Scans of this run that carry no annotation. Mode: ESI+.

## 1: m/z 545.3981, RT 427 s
-----
117.097,7
175.105,6
186.122,5
211.063,6
215.140,7
231.249,4
241.198,4
267.124,12
278.226,5
293.189,5
311.191,29
319.106,5
325.184,5
337.071,7
337.113,14
406.305,5
543.361,8
545.399,100
-----

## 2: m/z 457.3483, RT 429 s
-----
107.086,3
183.133,3
185.136,4
189.114,3
203.179,3
205.155,3
233.150,3
245.228,5
256.210,3
269.223,6
280.231,3
325.287,8
395.324,4
409.370,3
437.354,3
440.345,3
455.330,6
457.346,100
-----

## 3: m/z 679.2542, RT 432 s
-----
173.122,3
283.255,3
293.205,3
337.032,4
337.105,41
338.100,10
339.108,4
349.264,7
350.285,5
351.224,4
353.270,8
365.133,100
366.138,23
368.213,3
475.267,3
646.527,3
677.418,3
677.477,9
-----

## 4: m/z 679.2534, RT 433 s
-----
117.088,3
204.047,2
214.116,2
243.103,2
309.192,2
337.060,6
337.104,38
338.103,11
351.232,4
365.045,3
365.132,80
366.144,20
367.142,4
382.224,2
522.383,2
676.409,3
677.309,4
677.479,100
-----

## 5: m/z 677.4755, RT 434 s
-----
261.115,3
262.228,2
284.144,3
337.048,5
337.098,34
338.089,4
365.054,5
365.131,62
366.134,17
388.142,2
392.241,2
594.401,2
659.453,2
674.517,2
674.563,3
675.397,3
675.452,4
677.477,100
-----

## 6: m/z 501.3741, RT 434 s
-----
124.083,6
179.069,7
185.148,6
197.116,6
212.143,7
213.056,7
213.155,6
237.120,6
242.943,6
261.112,6
310.283,7
315.199,6
335.139,6
343.212,8
439.340,6
447.302,6
499.367,13
501.375,100
-----

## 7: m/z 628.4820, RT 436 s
-----
133.088,3
163.076,5
177.115,6
195.113,4
229.116,3
236.152,30
237.147,5
278.228,3
286.176,5
349.217,4
372.237,6
390.247,13
391.253,6
474.330,5
474.385,14
475.387,3
612.407,4
628.478,100
-----

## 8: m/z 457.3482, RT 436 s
-----
95.089,9
107.091,7
109.099,8
163.139,8
191.145,8
236.169,7
271.160,8
271.225,12
297.169,10
313.275,11
373.300,7
397.296,7
419.339,9
437.369,13
437.404,8
438.369,12
455.362,8
457.355,100
-----

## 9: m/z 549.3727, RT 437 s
-----
155.119,6
175.070,5
247.921,4
279.111,6
279.139,5
287.145,6
319.136,5
337.106,12
338.091,6
407.292,5
529.343,5
531.357,11
534.408,5
546.345,9
546.379,11
546.412,12
547.359,16
549.370,100
-----

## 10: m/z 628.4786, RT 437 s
-----
162.104,6
167.062,6
197.120,7
236.144,41
253.145,7
259.166,7
279.221,6
293.191,7
296.192,10
303.218,7
337.021,7
358.241,6
372.231,10
390.231,11
433.292,7
474.365,18
609.469,7
628.480,100
-----

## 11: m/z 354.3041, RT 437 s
-----
116.060,18
117.025,20
118.902,6
141.130,16
145.099,17
171.149,12
191.115,14
222.126,9
239.057,9
293.064,15
311.299,11
313.292,14
331.251,14
331.309,7
332.298,10
335.220,12
337.256,26
354.302,100
-----

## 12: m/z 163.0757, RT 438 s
-----
105.032,85
163.079,100
-----

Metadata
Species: Homo sapiens
Instrument: maXis
Study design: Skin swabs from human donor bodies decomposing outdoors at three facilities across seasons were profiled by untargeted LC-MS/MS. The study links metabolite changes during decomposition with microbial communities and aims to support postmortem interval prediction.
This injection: method: reverse phase C18, positive ESI, maXis II; extract: 80% methanol; material: skin swab; clinical group: deceased; treatment: decomposition of donor body outdoors
Project: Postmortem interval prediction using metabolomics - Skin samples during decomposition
